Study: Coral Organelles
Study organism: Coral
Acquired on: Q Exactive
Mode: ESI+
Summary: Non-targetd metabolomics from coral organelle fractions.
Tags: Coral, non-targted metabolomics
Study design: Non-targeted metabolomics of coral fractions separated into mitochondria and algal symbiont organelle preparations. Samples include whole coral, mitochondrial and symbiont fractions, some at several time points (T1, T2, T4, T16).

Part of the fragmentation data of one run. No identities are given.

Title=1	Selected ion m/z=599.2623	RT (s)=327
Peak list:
(311.1235,100), (312.1313,28), (142.9385,10),
(313.1247,8), (599.2691,5)

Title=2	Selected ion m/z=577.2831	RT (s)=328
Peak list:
(311.1236,100), (142.9383,36), (312.1252,17),
(329.1385,7), (286.9449,6), (509.1426,5),
(150.0581,5), (193.1287,4), (257.1936,4)

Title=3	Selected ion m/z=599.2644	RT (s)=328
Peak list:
(311.1272,100), (142.9402,30), (312.1294,15),
(558.0198,9), (313.1169,8), (121.1032,7),
(353.1984,6), (271.9998,6), (165.0589,4),
(358.8875,4)

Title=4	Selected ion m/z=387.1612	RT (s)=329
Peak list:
(190.9528,100), (341.1307,37), (172.9429,35),
(136.9235,24), (154.9310,13), (192.9453,13),
(208.9633,10), (323.1259,10), (264.9236,9),
(385.2522,9)

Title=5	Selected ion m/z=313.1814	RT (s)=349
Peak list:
(187.1101,100), (213.1272,19), (199.1086,12),
(171.0790,9), (227.1418,9), (157.0647,6),
(188.1165,6), (269.1909,5), (147.0812,5),
(145.0625,4)

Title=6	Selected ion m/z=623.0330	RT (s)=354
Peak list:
(540.0046,100), (623.0313,87), (477.9877,42),
(558.0174,34), (393.9691,25), (475.9940,24),
(455.9877,22), (415.9738,15), (413.9761,14),
(541.0059,13)

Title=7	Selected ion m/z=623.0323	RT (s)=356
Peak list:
(540.0054,100), (623.0312,99), (477.9877,35),
(558.0158,29), (393.9699,20), (455.9872,20),
(475.9935,17), (415.9725,14), (541.0089,13),
(331.9537,11)

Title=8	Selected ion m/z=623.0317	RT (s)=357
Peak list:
(540.0061,100), (623.0313,92), (477.9877,37),
(558.0167,33), (393.9702,27), (475.9925,25),
(455.9858,22), (413.9773,16), (415.9696,15),
(541.0110,13)

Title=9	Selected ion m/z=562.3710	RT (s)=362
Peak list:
(104.1079,100), (562.3727,62), (132.1016,33),
(105.1092,7), (133.1018,4), (518.3937,4)

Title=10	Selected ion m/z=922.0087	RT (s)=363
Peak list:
(677.9734,100), (740.4803,81), (202.8640,69),
(539.2160,67), (641.4787,64), (477.3324,63),
(190.9590,62), (629.0483,60), (337.2939,59)

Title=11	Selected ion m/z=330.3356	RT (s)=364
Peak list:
(330.3343,100), (312.3274,18), (106.0924,8),
(313.3265,4), (286.3123,4), (268.3046,3),
(102.0953,3), (213.1199,2), (97.9859,2),
(175.1560,2)

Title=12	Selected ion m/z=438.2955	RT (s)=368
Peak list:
(266.2820,100), (267.2918,20), (364.2605,13),
(284.2912,12), (101.0745,8), (155.0160,8),
(98.0965,7), (371.0319,7), (343.2103,6),
(419.1613,6)

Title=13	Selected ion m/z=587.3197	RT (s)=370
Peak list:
(587.3179,100), (558.0108,18), (145.1034,9),
(526.2456,8), (230.9314,6), (559.0063,6),
(463.1609,6), (585.3626,5), (277.9882,5)

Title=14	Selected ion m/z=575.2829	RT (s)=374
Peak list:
(575.2816,100), (184.0724,42), (455.3372,14),
(472.3547,13), (185.0733,9), (104.1107,6),
(249.0303,5), (166.8670,5), (572.0477,5),
(453.2509,5)

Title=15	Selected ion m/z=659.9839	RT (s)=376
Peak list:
(561.4090,100), (104.1097,75), (657.3150,62),
(544.3707,57), (257.1500,50), (211.1518,46),
(303.1027,44), (521.9094,40), (133.0646,37),
(379.2208,36)

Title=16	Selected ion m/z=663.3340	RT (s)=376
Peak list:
(663.3364,100), (184.0742,3), (543.3776,3),
(321.1423,2), (603.0155,2), (622.0128,2),
(219.0553,2), (109.0598,2), (544.3867,2),
(189.0316,2)

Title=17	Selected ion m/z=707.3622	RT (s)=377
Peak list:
(707.3640,100), (644.0112,10), (587.4163,5),
(543.3798,3), (135.0820,3), (605.4196,3),
(311.2171,3), (145.1036,3), (435.3254,2),
(588.4226,2)

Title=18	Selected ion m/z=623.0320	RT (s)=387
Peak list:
(540.0058,100), (623.0321,80), (477.9893,38),
(558.0168,34), (393.9694,23), (475.9939,22),
(455.9875,20), (413.9770,16), (415.9715,13),
(331.9534,11)

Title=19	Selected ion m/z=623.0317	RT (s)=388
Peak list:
(540.0055,100), (623.0320,79), (477.9896,35),
(558.0145,35), (475.9929,30), (393.9682,25),
(455.9867,21), (413.9780,17), (415.9713,14),
(541.0105,11)

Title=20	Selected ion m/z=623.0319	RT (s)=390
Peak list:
(540.0051,100), (623.0322,85), (477.9899,38),
(558.0171,31), (393.9695,27), (475.9955,23),
(413.9751,19), (455.9885,18), (415.9724,15),
(541.0093,11)

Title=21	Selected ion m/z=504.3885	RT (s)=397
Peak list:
(504.3896,100), (313.2761,12), (103.0378,5),
(185.1325,5), (341.2750,4), (179.1148,4),
(413.2748,4), (132.9638,4), (417.2967,4),
(205.0899,4)

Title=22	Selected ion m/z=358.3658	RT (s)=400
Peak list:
(358.3671,100), (340.3522,17), (106.0884,7),
(226.0092,3), (173.1345,3), (325.1096,3),
(109.1054,3), (247.0403,3), (260.0923,3),
(210.9464,3)

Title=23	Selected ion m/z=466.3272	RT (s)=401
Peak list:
(294.3130,100), (295.3172,48), (312.3233,33),
(313.3316,15), (312.2835,15), (392.2775,12),
(98.9855,7), (155.0142,7), (269.1133,7),
(302.0923,6)

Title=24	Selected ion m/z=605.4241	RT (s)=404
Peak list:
(605.4236,100), (184.0726,19), (104.1100,6),
(125.0051,4), (202.9934,3), (365.1595,3),
(159.0786,3), (132.0937,3), (165.0954,3),
(319.2208,3)

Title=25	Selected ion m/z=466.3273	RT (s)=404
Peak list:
(294.3140,100), (312.3293,20), (155.0157,11),
(313.3319,9), (295.3226,8), (392.3062,7),
(225.0414,5), (312.2955,5), (107.0829,4),
(167.0338,4)

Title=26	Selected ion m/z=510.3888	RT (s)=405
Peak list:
(104.1084,100), (184.0731,86), (510.3844,27),
(124.9979,12), (184.0383,11), (104.0793,7),
(233.0693,7), (105.1133,6), (192.1374,6),
(202.9961,6)

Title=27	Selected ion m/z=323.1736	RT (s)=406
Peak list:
(265.0959,100), (280.1195,50), (281.1249,21),
(266.0995,20), (247.0865,7), (224.0704,7),
(223.0852,5), (239.0816,5)

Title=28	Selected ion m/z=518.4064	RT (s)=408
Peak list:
(104.1074,100), (518.4015,95), (132.1012,35)

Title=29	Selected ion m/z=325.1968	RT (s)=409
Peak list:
(265.0952,100), (280.1208,47), (266.0967,26),
(325.1948,25), (281.1295,23), (186.2174,16),
(224.0695,10), (223.0654,9), (247.0874,6),
(239.0808,4)

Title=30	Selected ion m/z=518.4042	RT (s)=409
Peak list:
(104.1080,100), (518.4064,77), (132.1028,26),
(104.0749,7), (105.1169,6), (221.0276,5),
(160.1018,4)

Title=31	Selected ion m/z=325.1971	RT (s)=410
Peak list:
(265.0949,100), (325.1971,48), (280.1171,37),
(281.1239,29), (266.0976,26), (247.0874,10),
(223.0632,8), (263.1151,6), (280.0782,6),
(265.1546,5)

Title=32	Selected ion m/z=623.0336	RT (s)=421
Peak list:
(540.0059,100), (623.0317,88), (477.9905,42),
(558.0168,33), (455.9868,24), (393.9706,23),
(475.9929,22), (413.9765,19), (415.9729,18),
(351.9593,13)

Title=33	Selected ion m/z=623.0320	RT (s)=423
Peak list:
(540.0076,100), (623.0328,95), (477.9878,41),
(558.0168,34), (393.9711,25), (455.9875,21),
(475.9928,20), (413.9753,19), (415.9751,16),
(541.0097,12)

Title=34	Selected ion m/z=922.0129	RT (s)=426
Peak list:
(922.0106,100), (360.9291,8), (653.3529,8),
(865.5332,6), (184.9684,6), (148.1027,5),
(291.1941,5), (706.3318,5), (283.1267,5),
(518.6680,5)

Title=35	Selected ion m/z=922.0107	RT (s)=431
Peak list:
(922.0129,100), (269.1183,7), (109.0285,6),
(577.4819,5), (472.9781,5), (233.0243,5),
(105.9587,5), (249.1173,5), (134.8898,4),
(273.1191,4)

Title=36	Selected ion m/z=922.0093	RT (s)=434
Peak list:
(922.0103,100), (301.1346,5), (457.3235,5),
(263.0329,5), (279.0998,5), (319.3359,4),
(507.8241,4), (315.0985,4), (377.2242,4),
(743.9991,4)

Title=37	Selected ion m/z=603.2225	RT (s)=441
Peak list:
(603.2246,100), (527.2072,96), (499.2062,94),
(498.2014,88), (500.2148,52), (528.2024,42),
(529.1826,22), (544.1922,20), (526.2029,19),
(483.2108,18)

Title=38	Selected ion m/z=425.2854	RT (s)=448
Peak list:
(425.2875,100), (160.9763,5), (208.0426,4),
(169.9606,4), (248.9195,4), (237.1059,3),
(311.2952,3), (115.0323,3), (281.1972,3),
(184.0744,3)

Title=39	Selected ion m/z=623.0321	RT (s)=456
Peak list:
(540.0073,100), (623.0328,92), (477.9882,38),
(558.0172,31), (393.9712,22), (455.9867,21),
(475.9963,18), (413.9765,16), (415.9731,16),
(331.9532,14)

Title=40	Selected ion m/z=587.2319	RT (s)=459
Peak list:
(587.2280,100), (527.2013,22), (482.2078,19),
(511.2128,16), (558.0112,14), (528.2109,14),
(544.2378,14), (483.2188,12), (484.2016,8),
(475.9940,7)

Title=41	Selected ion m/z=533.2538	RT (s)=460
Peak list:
(515.2420,100), (533.2516,56), (516.2441,32),
(500.2216,9), (505.2584,8), (487.2432,8),
(471.2503,7), (517.2491,7), (501.2200,5)

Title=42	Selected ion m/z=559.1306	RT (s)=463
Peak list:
(559.1337,100), (227.0430,12), (299.0590,10),
(301.0610,8), (225.0409,6), (223.0633,6),
(286.0056,6), (287.0078,6), (226.0469,4),
(300.0633,4)

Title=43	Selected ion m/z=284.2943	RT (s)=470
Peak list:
(284.2902,100), (187.1492,10), (173.1340,8),
(130.0396,7), (135.0960,6), (225.8961,6),
(210.0501,6), (115.9686,6), (121.1030,6),
(228.8887,6)

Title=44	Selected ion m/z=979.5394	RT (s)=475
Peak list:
(979.5424,100), (677.3170,14), (705.3476,11),
(678.3190,6), (706.3463,5), (817.4829,3),
(405.1341,2), (818.4917,2), (707.3449,2),
(515.2674,1)

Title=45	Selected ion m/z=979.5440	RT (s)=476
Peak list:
(979.5420,100), (677.3177,13), (705.3455,13),
(405.1370,8), (678.3254,7), (515.2605,3),
(249.1118,2), (706.3400,2), (331.2322,2),
(122.1081,2)

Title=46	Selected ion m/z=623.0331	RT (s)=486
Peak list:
(540.0054,100), (623.0322,80), (477.9872,38),
(558.0162,30), (475.9912,26), (455.9847,24),
(393.9724,23), (413.9761,17), (331.9518,16),
(541.0086,13)

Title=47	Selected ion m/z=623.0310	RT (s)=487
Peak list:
(540.0054,100), (623.0314,100), (477.9880,39),
(558.0148,30), (393.9703,25), (475.9926,24),
(455.9849,22), (413.9738,19), (415.9715,13),
(541.0040,13)

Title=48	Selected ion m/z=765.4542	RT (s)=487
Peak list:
(765.4559,100), (491.2623,45), (515.2630,39),
(492.2557,10), (516.2690,8), (243.0811,6),
(517.2617,5), (307.2275,5), (184.0721,5),
(185.0416,5)

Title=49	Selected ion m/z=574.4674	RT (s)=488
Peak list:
(574.4656,100), (104.1085,51), (132.1034,17),
(403.3190,4), (187.1449,3), (288.1124,3),
(109.1030,3), (133.0958,3), (252.1513,3),
(349.1797,3)

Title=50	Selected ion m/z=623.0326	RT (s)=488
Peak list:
(540.0043,100), (623.0302,87), (477.9861,41),
(558.0156,40), (475.9916,26), (393.9682,21),
(455.9846,19), (415.9700,18), (413.9749,18),
(331.9499,14)

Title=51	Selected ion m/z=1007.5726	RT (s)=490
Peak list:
(1007.5726,100), (705.3446,25), (706.3453,10),
(707.3555,5), (309.1487,3), (605.9243,3),
(163.1152,3), (845.5238,3), (161.1032,3),
(171.1133,3)

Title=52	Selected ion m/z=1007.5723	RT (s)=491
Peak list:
(1007.5748,100), (705.3530,13), (706.3513,10),
(731.3811,7), (732.3640,5), (679.3409,5),
(707.3561,3), (517.2910,3), (284.8236,3),
(186.0500,3)

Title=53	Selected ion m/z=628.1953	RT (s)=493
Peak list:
(299.0610,100), (355.0688,94), (223.0618,69),
(285.0091,67), (225.0424,40), (356.0680,38),
(359.0253,36), (300.0622,27), (357.0691,21),
(226.0436,20)

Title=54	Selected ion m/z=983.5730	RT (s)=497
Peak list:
(983.5800,100), (681.3464,15), (682.3484,7),
(705.3397,7), (979.5306,5), (284.8110,5),
(821.5168,4), (981.4850,4), (336.2590,3),
(981.5399,3)

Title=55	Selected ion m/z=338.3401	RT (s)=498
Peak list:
(256.2623,100), (257.2650,20), (338.3416,10)

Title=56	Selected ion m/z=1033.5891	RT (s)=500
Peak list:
(1033.5879,100), (731.3587,12), (705.3442,5),
(385.2796,4), (706.3295,4), (347.0968,3),
(360.2606,3), (732.3669,2), (793.4979,2),
(199.1480,2)

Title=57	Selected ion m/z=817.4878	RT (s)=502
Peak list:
(817.4839,100), (515.2584,25), (543.2899,19),
(516.2619,7), (544.2943,6), (243.0791,4),
(517.2606,1), (545.2972,1), (359.2537,1)

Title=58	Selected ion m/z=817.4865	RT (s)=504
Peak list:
(817.4865,100), (543.2928,33), (515.2621,32),
(544.2938,11), (516.2628,10), (243.0822,7),
(517.2616,2), (161.1313,2), (543.2296,2),
(545.2939,2)

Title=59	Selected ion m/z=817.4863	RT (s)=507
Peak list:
(817.4882,100), (543.2928,35), (515.2616,32),
(544.2941,9), (184.0768,7), (516.2676,5),
(515.1803,4), (517.2878,4), (360.2502,4),
(748.5610,4)

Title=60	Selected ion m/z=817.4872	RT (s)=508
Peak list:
(817.4849,100), (515.2631,42), (543.2919,36),
(517.2693,29), (544.2977,16), (516.2615,14),
(518.2785,8), (175.1467,6), (173.1298,6),
(243.0825,6)

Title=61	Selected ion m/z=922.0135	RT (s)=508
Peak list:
(922.0104,100), (789.9865,11), (190.9043,8),
(189.0895,8), (184.0758,7), (417.8748,5),
(368.1836,5), (506.6685,5), (537.0869,5),
(122.0733,5)

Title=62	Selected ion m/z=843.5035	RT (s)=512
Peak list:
(843.5014,100), (515.2603,46), (569.3104,26),
(516.2668,16), (570.3003,9), (243.0848,4),
(184.0719,4), (185.0412,4), (284.8182,4),
(332.2319,3)

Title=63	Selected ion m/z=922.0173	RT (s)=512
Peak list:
(922.0166,100), (233.9938,6), (191.8859,6),
(596.3986,5), (439.2224,5), (285.8199,5),
(262.0724,5), (369.1248,5), (467.2098,5),
(616.4172,5)

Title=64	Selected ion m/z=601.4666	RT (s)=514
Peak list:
(601.4688,100), (179.0687,6), (351.2265,6),
(207.1150,5), (131.0836,5), (273.9433,5),
(492.7759,5), (183.1413,5), (161.0994,4),
(156.1131,4)

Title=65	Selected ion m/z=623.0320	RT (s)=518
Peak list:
(540.0057,100), (623.0318,82), (477.9888,38),
(558.0172,33), (393.9699,26), (475.9927,25),
(413.9779,20), (455.9864,19), (331.9528,13),
(415.9728,12)

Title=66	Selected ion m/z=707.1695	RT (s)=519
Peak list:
(707.1685,100), (357.0690,7), (356.0732,6),
(301.0565,5), (287.0020,5), (359.0255,5),
(355.0667,5), (223.0633,4), (299.0587,4),
(285.0182,4)

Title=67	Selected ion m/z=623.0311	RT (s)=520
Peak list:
(540.0060,100), (623.0333,82), (477.9892,38),
(558.0145,36), (475.9941,24), (393.9693,22),
(455.9869,22), (415.9708,16), (413.9771,15),
(331.9532,13)

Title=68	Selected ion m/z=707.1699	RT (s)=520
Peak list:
(707.1733,100), (361.0269,10), (355.0689,10),
(357.0697,10), (360.0284,10), (299.0701,8),
(149.0471,7), (358.0575,7), (225.0399,7),
(343.0213,6)

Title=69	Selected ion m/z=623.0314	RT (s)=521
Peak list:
(540.0073,100), (623.0312,85), (477.9879,37),
(558.0151,35), (475.9924,27), (393.9702,25),
(455.9861,22), (415.9706,17), (413.9751,13),
(351.9588,11)

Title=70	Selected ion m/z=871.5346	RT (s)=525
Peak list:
(871.5353,100), (569.3066,33), (543.2916,31),
(570.3143,12), (570.2787,7), (544.2805,6),
(119.0837,5), (360.2329,4), (97.0284,4),
(184.0829,4)

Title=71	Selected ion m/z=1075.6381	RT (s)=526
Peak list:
(1075.6411,100), (819.3912,6), (314.2780,6),
(821.3840,6), (549.4914,5), (313.2843,5),
(823.4339,5), (547.3069,5), (185.0714,5),
(487.8253,5)

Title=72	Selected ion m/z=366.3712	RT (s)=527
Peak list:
(284.2935,100), (285.2966,19), (366.3718,18)

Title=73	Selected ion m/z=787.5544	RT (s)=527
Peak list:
(787.5506,100), (190.9041,8), (149.0969,6),
(183.0786,6), (284.8222,5), (344.1046,4),
(322.2168,4), (143.9715,4), (283.2627,4),
(529.4640,4)

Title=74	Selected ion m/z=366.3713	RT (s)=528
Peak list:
(284.2933,100), (285.2967,19), (366.3694,18)

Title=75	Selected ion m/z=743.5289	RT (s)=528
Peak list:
(743.5294,100), (371.0980,4), (190.9041,4),
(237.1152,4), (235.2004,4), (95.0888,4),
(740.5419,4), (260.8201,3), (141.0628,3),
(123.0829,3)

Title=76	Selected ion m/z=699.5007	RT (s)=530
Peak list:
(699.5010,100), (285.2358,4), (190.8971,4),
(284.8008,3), (239.0990,3), (193.9112,2),
(205.8280,2), (139.0802,2), (355.0717,2),
(225.0434,2)

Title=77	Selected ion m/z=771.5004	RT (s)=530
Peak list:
(771.4989,100), (284.8134,29), (469.2741,26),
(123.1194,25), (612.4883,23), (195.0001,23),
(495.2945,21), (181.0927,19), (416.3052,18),
(132.1071,17)

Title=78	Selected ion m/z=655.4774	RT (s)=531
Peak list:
(655.4732,100), (262.2504,10), (175.0992,8),
(261.1081,6), (518.4949,5), (308.2652,5),
(163.0689,4), (229.0434,4), (653.4735,4),
(341.1461,4)

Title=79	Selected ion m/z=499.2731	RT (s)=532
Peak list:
(499.2751,100), (497.3947,56), (284.8152,5),
(497.3325,5), (162.9031,4), (115.9641,3),
(289.2226,3), (335.1295,3), (173.0096,3),
(197.1259,3)

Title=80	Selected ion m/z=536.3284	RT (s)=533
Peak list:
(309.1043,100), (253.0428,89), (365.1676,71),
(366.1716,20), (310.1079,17), (282.2762,16),
(254.0443,10), (327.1118,7), (421.2310,6),
(147.1176,5)

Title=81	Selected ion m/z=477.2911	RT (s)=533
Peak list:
(253.0416,100), (309.1039,57), (365.1674,24),
(147.1153,15), (254.0492,11), (310.1060,10),
(177.1637,6), (123.1139,5), (137.1337,5),
(366.1710,5)

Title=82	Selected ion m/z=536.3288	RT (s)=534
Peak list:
(309.1014,100), (365.1654,63), (282.2778,62),
(253.0404,59), (366.1648,21), (310.1025,13),
(254.0408,11), (283.2851,10), (147.1161,9),
(193.0060,7)

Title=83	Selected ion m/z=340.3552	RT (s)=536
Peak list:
(340.3577,100), (256.2624,14), (114.0958,11),
(102.0918,10), (181.1557,9), (153.1231,9),
(338.3443,9), (142.1235,8), (133.1024,7),
(125.0734,6)

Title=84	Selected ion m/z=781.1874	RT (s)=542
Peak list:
(781.1891,100), (355.0674,13), (357.0676,13),
(299.0616,11), (356.0679,11), (300.0594,8),
(359.0276,7), (223.0641,7), (360.0253,6),
(361.0243,6)

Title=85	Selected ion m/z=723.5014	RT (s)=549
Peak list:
(723.4998,100), (469.2800,20), (495.2922,17),
(470.2762,13), (190.9057,7), (311.2512,5),
(211.2054,5), (496.2757,5), (123.0481,5),
(552.3379,4)

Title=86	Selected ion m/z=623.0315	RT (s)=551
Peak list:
(540.0051,100), (623.0321,93), (558.0161,41),
(477.9884,40), (393.9700,29), (475.9939,28),
(413.9749,18), (331.9534,17), (415.9739,14),
(455.9886,14)

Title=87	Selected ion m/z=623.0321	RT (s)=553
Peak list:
(540.0048,100), (623.0329,85), (477.9887,42),
(558.0171,37), (393.9705,26), (455.9882,22),
(475.9980,20), (413.9790,16), (331.9502,15),
(415.9745,14)

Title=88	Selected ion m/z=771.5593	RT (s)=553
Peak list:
(771.5598,100), (284.8137,10), (340.9742,7),
(104.1054,7), (351.1507,7), (433.0272,7),
(293.0531,7), (651.5416,7), (107.9536,7),
(107.9664,7)

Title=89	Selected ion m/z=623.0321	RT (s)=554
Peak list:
(540.0067,100), (623.0316,89), (477.9880,40),
(393.9697,29), (558.0159,29), (475.9936,24),
(455.9863,23), (413.9749,18), (415.9721,15),
(331.9545,10)

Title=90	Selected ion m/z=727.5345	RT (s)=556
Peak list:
(727.5435,100), (190.9016,12), (277.1376,10),
(313.2710,10), (685.4375,8), (661.4493,7),
(150.9415,7), (175.0242,7), (290.9547,7),
(724.1578,7)

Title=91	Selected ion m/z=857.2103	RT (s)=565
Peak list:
(855.2070,100), (857.2083,83), (299.0630,10),
(190.9005,8), (358.0711,8), (357.0710,7),
(300.0568,7), (372.1028,7), (287.0114,7),
(507.4022,6)

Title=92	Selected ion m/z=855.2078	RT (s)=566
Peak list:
(855.2079,100), (355.0685,45), (357.0659,34),
(356.0695,23), (299.0612,20), (285.0092,17),
(300.0629,15), (372.0977,13), (358.0674,13),
(361.0246,12)

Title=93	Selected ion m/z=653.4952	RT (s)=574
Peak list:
(653.4970,100), (460.3140,11), (242.8431,9),
(434.1715,7), (151.0618,6), (576.6087,6),
(156.0237,6), (529.0155,6), (101.0725,6),
(612.4329,6)

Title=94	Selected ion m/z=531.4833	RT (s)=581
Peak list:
(531.4821,100), (111.0625,10), (107.0857,8),
(190.9560,8), (239.1498,7), (334.8071,6),
(365.1053,6), (223.1052,6), (284.8306,6),
(124.0819,6)

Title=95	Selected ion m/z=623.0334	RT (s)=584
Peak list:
(540.0084,100), (623.0339,80), (477.9857,46),
(558.0123,31), (393.9712,27), (455.9833,22),
(331.9501,14), (351.9583,13), (541.0177,13),
(475.9917,12)

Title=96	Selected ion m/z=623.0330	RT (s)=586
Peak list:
(540.0059,100), (623.0325,78), (477.9885,32),
(558.0187,31), (475.9918,23), (415.9762,19),
(455.9874,19), (393.9705,18), (331.9522,18),
(413.9802,17)

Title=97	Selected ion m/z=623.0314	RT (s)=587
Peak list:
(540.0059,100), (623.0317,84), (477.9865,38),
(393.9675,34), (558.0165,33), (475.9923,23),
(455.9873,22), (415.9699,16), (413.9775,14),
(331.9524,13)

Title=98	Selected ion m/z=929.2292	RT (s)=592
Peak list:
(929.2250,100), (355.0662,35), (357.0699,26),
(359.0274,24), (299.0607,19), (356.0686,18),
(360.0241,12), (285.0061,12), (431.0865,12),
(430.0828,12)

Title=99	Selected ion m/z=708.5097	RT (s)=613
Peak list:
(607.3932,100), (551.3282,98), (495.2604,83),
(496.2639,46), (663.4536,38), (552.3347,35),
(608.3988,32), (439.2069,18), (440.2055,13),
(664.4614,12)

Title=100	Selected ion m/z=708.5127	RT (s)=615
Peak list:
(495.2650,100), (551.3274,90), (607.3900,75),
(663.4548,45), (608.3925,36), (552.3303,36),
(496.2667,32), (439.2005,22), (664.4573,16),
(553.3347,8)
